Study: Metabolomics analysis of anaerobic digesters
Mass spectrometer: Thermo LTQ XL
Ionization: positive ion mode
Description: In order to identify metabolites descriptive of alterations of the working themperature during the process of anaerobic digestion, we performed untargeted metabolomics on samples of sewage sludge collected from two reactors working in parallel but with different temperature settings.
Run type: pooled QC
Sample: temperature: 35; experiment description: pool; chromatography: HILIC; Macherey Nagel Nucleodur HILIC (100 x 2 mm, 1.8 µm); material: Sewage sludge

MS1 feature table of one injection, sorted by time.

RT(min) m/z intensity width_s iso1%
10.13 320.107 2.4e4 19 -
10.14 286.119 4.4e4 45 -
10.14 502.373 3.3e4 19 27
10.14 303.099 2.3e4 12 -
10.14 370.295 2.0e4 24 -
10.16 268.098 4.2e4 10 -
10.16 414.321 2.2e4 21 -
10.16 361.121 2.0e4 19 -
10.16 269.105 1.5e4 16 -
10.19 289.113 2.3e4 10 -
10.19 150.094 1.3e4 21 -
10.19 306.263 1.1e4 15 -
10.20 60.044 3.6e5 21 -
10.20 165.109 1.8e5 5 7
10.20 590.424 1.1e4 11 -
10.22 268.103 7.3e4 30 -
10.22 189.123 5.0e4 9 -
10.22 303.144 1.5e4 9 -
10.22 119.090 1.5e4 11 -
10.22 242.087 1.4e4 49 -
10.22 279.160 1.2e4 4 -
10.23 79.989 3.7e5 8 -
10.23 229.154 2.0e4 7 -
10.23 301.052 1.1e4 17 -
10.23 81.987 1.1e4 9 -
10.25 303.062 1.3e5 5 -
10.25 164.113 8.2e4 14 -
10.25 286.122 5.3e4 11 -
10.25 286.128 1.7e4 6 -
10.25 118.088 1.4e4 10 -
10.25 289.109 1.4e4 8 -
10.25 270.099 1.2e4 16 -
10.26 288.117 3.0e4 27 -
10.26 167.110 9.5e3 12 -
10.28 326.067 2.2e4 6 -
10.28 286.125 1.8e4 17 -
10.29 197.059 3.3e4 18 -
10.29 343.023 2.3e4 19 -
10.29 546.399 2.1e4 27 -
10.29 269.101 1.7e4 6 -
10.29 285.974 9.9e3 16 -
10.29 124.095 9.2e3 13 -
10.31 64.015 7.6e4 4 -
10.31 342.027 3.2e4 16 -
10.31 286.100 1.8e4 10 -
10.31 401.036 1.2e4 31 -
10.31 224.128 8.3e3 6 -
10.32 165.109 2.6e5 8 6
10.32 277.052 3.4e4 15 -
10.32 164.116 2.1e4 19 -
10.32 60.063 1.5e4 21 -
10.32 164.098 1.4e4 4 -
10.32 260.160 1.3e4 15 -
10.32 303.144 8.6e3 6 -
10.34 101.071 5.4e4 18 -
10.34 382.042 2.3e4 29 -
10.34 330.151 1.7e4 16 -
10.34 479.276 1.2e4 12 -
10.34 194.117 9.2e3 10 -
10.35 263.178 6.2e4 9 13
10.35 343.019 2.5e4 12 -
10.35 146.094 1.7e4 10 -
10.35 177.142 1.6e4 10 -
10.35 553.208 1.6e4 7 -
10.35 164.049 1.4e4 19 -
10.35 104.107 1.2e4 15 -
10.35 571.220 1.2e4 10 -
10.35 590.424 8.3e3 6 -
10.37 341.024 4.0e5 30 -
10.37 60.044 4.0e5 11 -
10.37 165.113 3.7e5 16 4
10.37 166.107 1.4e5 18 -
10.37 181.028 7.2e4 15 -
10.37 164.114 6.6e4 10 -
10.37 570.163 4.3e4 20 30
10.37 281.189 4.1e4 11 -
10.37 178.125 2.9e4 19 -
10.37 226.122 2.1e4 12 -
10.37 164.171 1.5e4 19 -
10.37 266.157 1.4e4 8 -
10.37 164.120 1.4e4 11 -
10.37 451.213 9.7e3 8 -
10.38 449.216 1.1e5 8 -
10.38 246.206 3.8e4 12 -
10.38 378.980 2.3e4 10 -
10.38 218.033 2.1e4 20 -
10.38 523.303 1.7e4 12 -
10.38 286.099 1.7e4 43 -
10.38 199.039 1.6e4 21 -
10.38 164.140 1.6e4 9 -
10.38 164.080 1.6e4 9 -
10.38 260.044 1.2e4 11 -
10.40 123.091 1.7e5 14 -
10.40 345.170 8.1e4 4 -
10.40 74.096 6.9e4 18 -
10.40 192.141 5.5e4 18 -
10.40 158.996 3.6e4 12 -
10.41 176.139 2.8e5 9 -
10.41 116.070 7.3e4 6 -
10.41 136.940 6.1e4 11 -
